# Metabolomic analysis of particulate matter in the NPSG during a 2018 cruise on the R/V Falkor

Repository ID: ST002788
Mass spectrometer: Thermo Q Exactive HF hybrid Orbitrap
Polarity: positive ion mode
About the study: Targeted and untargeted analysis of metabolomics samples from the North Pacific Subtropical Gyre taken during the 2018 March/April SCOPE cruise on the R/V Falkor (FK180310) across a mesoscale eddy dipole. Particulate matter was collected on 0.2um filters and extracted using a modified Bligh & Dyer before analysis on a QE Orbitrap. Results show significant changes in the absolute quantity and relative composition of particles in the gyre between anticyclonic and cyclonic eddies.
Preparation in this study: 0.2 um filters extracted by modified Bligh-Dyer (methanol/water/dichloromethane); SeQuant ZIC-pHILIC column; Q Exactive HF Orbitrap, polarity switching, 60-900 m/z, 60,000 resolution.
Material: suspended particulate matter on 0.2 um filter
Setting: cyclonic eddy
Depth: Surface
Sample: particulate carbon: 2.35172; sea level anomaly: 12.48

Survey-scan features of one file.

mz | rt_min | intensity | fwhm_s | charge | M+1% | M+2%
353.981 | 11.24 | 5.0e4 | 9 | - | - | -
165.064 | 11.27 | 1.3e5 | 20 | - | - | -
116.989 | 11.28 | 5.9e4 | 41 | - | - | -
173.081 | 11.28 | 5.4e4 | 17 | - | - | -
173.117 | 11.28 | 3.9e4 | 16 | - | - | -
165.128 | 11.30 | 6.1e4 | 177 | - | - | -
75.100 | 11.30 | 5.5e4 | 136 | - | - | -
178.123 | 11.30 | 4.7e4 | 38 | - | - | -
354.978 | 11.31 | 4.6e4 | 5 | - | - | -
300.181 | 11.31 | 4.4e4 | 12 | - | - | -
228.160 | 11.31 | 4.1e4 | 24 | - | - | -
225.124 | 11.31 | 4.1e4 | 9 | - | - | -
167.013 | 11.31 | 3.8e4 | 9 | - | - | -
410.239 | 11.31 | 3.6e4 | 10 | - | - | -
348.202 | 11.33 | 1.2e5 | 156 | - | - | -
311.185 | 11.33 | 5.4e4 | 18 | - | - | -
454.961 | 11.34 | 5.1e4 | 91 | - | - | -
83.050 | 11.34 | 5.0e4 | 34 | - | - | -
332.171 | 11.34 | 4.4e4 | 5 | - | - | -
295.191 | 11.34 | 3.7e4 | 9 | - | - | -
242.139 | 11.37 | 5.0e4 | 109 | - | - | -
360.202 | 11.37 | 3.9e4 | 7 | - | - | -
125.020 | 11.39 | 1.1e5 | 208 | - | - | -
160.097 | 11.39 | 5.1e4 | 87 | - | - | -
83.086 | 11.39 | 3.6e4 | 8 | - | - | -
253.180 | 11.40 | 4.5e4 | 28 | - | - | -
272.150 | 11.40 | 4.3e4 | 26 | - | - | -
85.077 | 11.40 | 3.9e4 | 17 | - | - | -
117.103 | 11.40 | 3.8e4 | 9 | - | - | -
397.972 | 11.42 | 8.0e4 | 197 | - | - | -
231.123 | 11.42 | 4.9e4 | 31 | - | - | -
360.238 | 11.42 | 4.2e4 | 11 | - | - | -
218.103 | 11.42 | 4.0e4 | 8 | - | - | -
96.089 | 11.42 | 3.9e4 | 17 | - | - | -
141.000 | 11.42 | 3.6e4 | 6 | - | - | -
236.113 | 11.43 | 8.5e4 | 15 | - | - | -
287.149 | 11.43 | 4.4e4 | 10 | - | - | -
394.007 | 11.43 | 4.3e4 | 11 | - | - | -
406.244 | 11.43 | 4.0e4 | 19 | - | - | -
318.155 | 11.43 | 3.7e4 | 15 | - | - | -
